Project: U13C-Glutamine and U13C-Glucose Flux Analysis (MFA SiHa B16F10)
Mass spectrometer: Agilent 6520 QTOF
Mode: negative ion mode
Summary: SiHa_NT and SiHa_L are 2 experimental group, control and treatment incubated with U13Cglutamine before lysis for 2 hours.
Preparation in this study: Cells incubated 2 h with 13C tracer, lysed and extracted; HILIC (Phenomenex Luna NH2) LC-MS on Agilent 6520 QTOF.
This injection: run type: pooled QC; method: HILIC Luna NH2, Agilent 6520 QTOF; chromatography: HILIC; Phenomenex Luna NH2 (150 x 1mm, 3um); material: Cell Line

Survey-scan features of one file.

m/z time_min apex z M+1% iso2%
269.211 4.44 7.2e3 - - -
837.536 4.44 6.2e3 - - -
299.258 4.44 4.7e3 - - -
296.135 4.46 8.8e4 1 14 -
168.066 4.48 6.0e3 1 13 -
199.170 4.51 8.1e3 1 18 -
118.074 4.53 4.3e3 - - -
293.176 4.54 7.7e3 - - -
290.040 4.64 4.6e3 1 23 -
861.551 4.68 3.0e4 1 53 -
406.155 4.69 4.8e3 - - -
835.533 4.71 1.5e4 - - -
328.144 4.71 8.1e3 - - -
271.101 4.76 1.4e4 - - -
116.072 4.78 4.7e5 1 6 -
255.132 4.78 8.5e3 1 15 -
838.542 4.78 5.4e3 - - -
373.168 4.83 1.1e4 - - -
465.174 4.83 4.7e3 1 43 -
405.153 4.89 1.3e4 - - -
171.138 4.94 9.9e3 1 13 -
790.558 4.96 9.0e3 1 50 35
816.575 4.96 7.9e3 - - -
303.136 5.01 5.3e3 - - -
351.148 5.03 5.0e3 1 28 -
350.155 5.04 2.5e4 - - -
373.162 5.04 7.5e3 - - -
157.123 5.06 1.0e5 1 11 2
746.512 5.06 8.7e3 - - -
317.124 5.06 5.2e3 - - -
310.135 5.08 7.3e3 - - -
344.135 5.09 4.4e4 1 21 -
887.564 5.09 2.7e4 1 58 -
764.525 5.09 6.5e3 - - -
221.050 5.11 6.5e3 - - -
714.507 5.14 7.9e3 - - -
772.528 5.16 4.3e3 - - -
334.130 5.18 6.5e3 - - -
389.164 5.19 7.4e3 - - -
390.158 5.23 6.1e3 1 28 -
164.071 5.24 3.8e5 1 10 1
376.145 5.26 7.0e3 - - -
373.163 5.28 5.4e3 - - -
147.045 5.31 2.2e4 - - -
889.576 5.31 1.0e4 - - -
192.049 5.31 9.8e3 - - -
203.082 5.33 1.2e5 - - -
333.093 5.33 9.6e3 - - -
387.170 5.33 9.3e3 - - -
193.054 5.34 5.3e3 - - -
328.110 5.36 1.5e4 1 17 -
866.576 5.36 7.4e3 - - -
383.146 5.38 1.8e4 1 21 -
204.085 5.38 1.5e4 1 13 -
460.185 5.38 8.1e3 1 30 -
148.044 5.41 6.3e4 - - -
239.077 5.41 2.6e4 - - -
864.564 5.41 1.5e4 1 45 -
421.174 5.41 8.8e3 1 24 -
890.577 5.41 5.1e3 - - -
129.056 5.43 2.8e4 - - -
863.565 5.48 2.6e4 - - -
323.107 5.49 4.3e3 - - -
171.103 5.54 8.1e3 - - -
498.288 5.54 5.0e3 1 34 15
343.091 5.56 5.7e3 - - -
179.056 5.58 1.2e5 - - -
307.112 5.58 6.7e4 1 18 8
722.512 5.58 1.5e4 - - -
229.134 5.58 5.2e3 - - -
221.013 5.59 6.8e3 - - -
345.129 5.59 5.3e3 - - -
748.528 5.66 1.3e4 - - -
723.515 5.69 7.1e3 - - -
143.107 5.71 7.6e3 1 14 -
749.531 5.76 6.9e3 - - -
61.989 5.78 7.1e3 - - -
114.056 5.79 7.0e3 - - -
130.086 5.93 9.2e3 - - -
370.107 6.01 1.5e4 - - -
352.084 6.39 4.6e3 - - -
353.147 6.39 4.5e3 - - -
171.006 6.56 7.8e3 - - -
345.139 6.58 4.6e3 - - -
316.117 6.59 2.4e4 - - -
318.100 6.63 6.6e3 - - -
599.316 6.64 5.3e3 - - -
242.080 6.66 1.5e4 1 11 -
792.572 6.66 4.7e3 - - -
600.315 6.68 4.9e3 1 38 -
154.947 6.89 1.7e4 - - -
130.053 6.93 7.1e3 - - -
136.936 6.93 4.6e3 - - -
820.581 6.99 9.5e3 1 61 -
371.059 7.03 1.1e4 1 26 -
818.591 7.04 2.4e4 1 51 -
271.098 7.11 9.4e3 - - -
536.504 7.11 4.6e3 1 43 24
572.481 7.13 7.0e3 - - -
596.525 7.13 5.6e3 - - -
